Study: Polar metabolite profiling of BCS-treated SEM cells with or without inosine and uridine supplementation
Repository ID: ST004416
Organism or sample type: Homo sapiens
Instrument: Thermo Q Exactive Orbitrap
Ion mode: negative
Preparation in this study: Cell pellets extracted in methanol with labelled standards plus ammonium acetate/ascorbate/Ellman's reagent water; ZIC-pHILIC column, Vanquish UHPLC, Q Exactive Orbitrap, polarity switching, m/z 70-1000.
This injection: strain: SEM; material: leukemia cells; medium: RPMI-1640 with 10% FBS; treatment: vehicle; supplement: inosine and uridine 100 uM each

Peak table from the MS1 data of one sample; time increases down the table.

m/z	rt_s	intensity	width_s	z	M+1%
129.061	565	1.9e5	16	-	-
140.037	565	1.9e5	16	-	-
190.952	565	1.9e5	9	-	-
146.985	565	1.9e5	8	-	-
119.000	565	1.7e5	10	-	-
372.003	565	1.7e5	20	-	-
304.982	565	1.6e5	13	-	-
122.992	565	1.5e5	40	-	-
116.984	565	1.4e5	44	-	-
633.026	565	1.4e5	9	-	-
173.027	565	1.3e5	28	-	-
156.014	565	1.3e5	36	-	-
341.062	565	1.2e5	15	-	-
137.026	565	1.2e5	45	-	-
368.009	565	1.1e5	13	-	-
149.029	565	1.1e5	12	-	-
171.104	565	7.7e4	14	-	-
251.041	566	1.7e5	17	-	-
247.031	566	1.5e5	22	-	-
123.903	566	1.3e5	13	-	-
82.030	566	1.0e5	30	-	-
167.046	566	8.8e4	8	-	-
518.975	567	1.8e5	13	-	-
288.987	567	1.0e5	9	-	-
223.025	567	1.0e5	17	-	-
213.079	567	6.7e4	7	-	-
255.015	567	6.4e4	12	-	-
399.042	569	1.1e6	17	1	13
417.053	569	9.1e5	15	1	18
421.024	569	4.4e5	20	-	-
189.022	569	2.4e5	16	-	-
602.987	569	2.0e5	20	-	-
313.004	569	1.4e5	44	-	-
279.947	569	1.2e5	22	-	-
571.077	569	1.1e5	12	-	-
151.982	569	1.1e5	22	-	-
193.008	569	1.1e5	15	-	-
582.109	569	9.8e4	6	-	-
469.083	569	9.3e4	21	-	-
174.966	569	9.2e4	15	-	-
453.993	569	8.9e4	14	-	-
343.078	569	8.6e4	14	-	-
437.999	569	7.7e4	10	-	-
319.048	569	7.6e4	17	-	-
232.946	569	7.2e4	13	-	-
134.026	569	5.1e4	15	-	-
415.037	570	9.8e5	14	1	19
100.040	570	5.1e5	50	-	-
233.011	570	4.4e5	14	-	-
422.987	570	1.7e5	12	-	-
148.995	570	1.1e5	34	-	-
163.033	570	1.0e5	10	-	-
108.005	570	9.7e4	45	-	-
94.030	570	7.2e4	16	-	-
228.997	571	5.7e5	21	1	12
439.034	571	2.2e5	16	-	-
116.037	571	1.9e5	16	-	-
504.009	571	1.8e5	8	-	-
310.989	571	1.3e5	15	-	-
188.026	571	6.2e4	5	-	-
395.083	572	1.1e5	37	-	-
513.090	572	8.9e4	19	-	-
85.004	572	7.8e4	26	-	-
95.014	572	6.5e4	14	-	-
168.031	572	5.4e4	16	-	-
437.019	573	3.3e5	12	-	-
129.016	573	2.0e5	7	-	-
381.005	573	1.2e5	26	-	-
185.113	573	8.4e4	9	-	-
111.021	573	6.7e4	22	-	-
181.027	573	6.1e4	13	-	-
238.979	574	1.7e5	29	-	-
351.094	574	1.5e5	45	-	-
285.025	574	1.2e5	24	-	-
139.024	574	8.0e4	24	-	-
236.998	574	7.6e4	8	-	-
245.972	576	7.8e5	29	-	-
205.036	576	1.2e5	15	-	-
333.059	577	3.8e5	12	-	-
182.994	577	8.2e4	12	-	-
233.155	577	6.3e4	9	-	-
201.005	578	1.0e6	23	1	9
103.004	578	7.4e5	16	-	-
88.988	578	3.6e5	5	-	-
515.088	578	9.2e4	30	-	-
171.140	578	8.5e4	36	-	-
291.008	578	6.2e4	28	-	-
279.036	579	1.7e5	18	-	-
202.073	579	9.0e4	19	-	-
114.057	579	7.8e4	12	-	-
349.078	579	5.0e4	7	-	-
323.062	580	1.1e6	40	-	-
83.014	580	7.6e5	8	-	-
407.083	580	2.1e5	23	-	-
259.022	580	1.7e5	16	-	-
139.995	580	1.2e5	47	-	-
533.099	580	8.5e4	16	-	-
181.015	580	6.7e4	8	-	-
431.083	581	8.1e4	15	-	-
260.993	583	1.3e5	13	-	-
